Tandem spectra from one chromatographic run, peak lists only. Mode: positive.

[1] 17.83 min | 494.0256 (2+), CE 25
141.1025 136
282.3156 999
327.3734 243
331.8494 234
353.3708 163
472.5047 754
473.0053 284
494.0233 207
660.6706 259
705.7330 574

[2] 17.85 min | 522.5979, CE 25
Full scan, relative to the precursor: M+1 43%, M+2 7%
172.0086 16
184.0743 20
200.7945 16
359.3036 15
431.1837 18
522.5981 999

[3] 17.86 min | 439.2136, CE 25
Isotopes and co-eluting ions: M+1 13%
88.1128 484
89.0601 92
102.1283 999
339.1858 71

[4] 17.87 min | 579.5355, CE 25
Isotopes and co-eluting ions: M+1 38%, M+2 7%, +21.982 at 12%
81.0705 157
83.0861 198
85.1020 205
95.0861 286
97.1015 112
109.1017 253
123.1169 103
239.2383 75
433.7549 58
579.5332 999

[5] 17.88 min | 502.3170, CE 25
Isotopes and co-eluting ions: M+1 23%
77.0431 71
88.1128 999
234.2061 89
375.8289 91

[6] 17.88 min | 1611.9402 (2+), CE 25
91.0579 312
167.0553 467
225.0431 648
239.0952 999
299.0617 912
355.0699 823
356.0704 257
359.0293 510
429.0867 348
578.7789 270

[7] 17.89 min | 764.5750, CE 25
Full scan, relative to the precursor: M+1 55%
102.1283 999

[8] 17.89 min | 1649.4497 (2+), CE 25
91.0580 359
167.0557 443
225.0429 526
239.0950 978
299.0619 999
300.0637 266
355.0699 881
356.0703 287
359.0284 511
429.0887 309

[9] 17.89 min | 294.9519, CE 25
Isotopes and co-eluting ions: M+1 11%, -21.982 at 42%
84.0270 184
135.0807 217
277.2148 271
288.3557 177
294.9523 999

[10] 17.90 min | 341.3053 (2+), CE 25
89.2400 276
95.0862 633
97.4845 999
133.8898 326
139.8373 278
263.2375 313
299.2575 785
341.3064 698
376.6137 291
468.0526 314

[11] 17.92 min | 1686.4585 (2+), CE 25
91.0579 339
167.0555 410
225.0430 579
239.0949 999
285.0102 260
299.0620 798
355.0699 850
356.0707 296
359.0283 517
429.0888 330

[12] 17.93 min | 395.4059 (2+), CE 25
83.1526 67
97.4841 229
272.4026 67
376.7463 70
386.8917 920
387.3925 279
395.4060 999
420.2351 74
655.4962 74
710.7292 67

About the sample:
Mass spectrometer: Thermo Q Exactive Orbitrap
Run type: pooled QC
Method: positive ion mode
Sample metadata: material: Renal cancer cells (RCC4); sample source: Renal cancer cells (RCC4) Factor Value[Ion; chromatography: Reversed phase; ACQUITY UPLC CSH C18 (150 x 2.1mm,1.7um)
Data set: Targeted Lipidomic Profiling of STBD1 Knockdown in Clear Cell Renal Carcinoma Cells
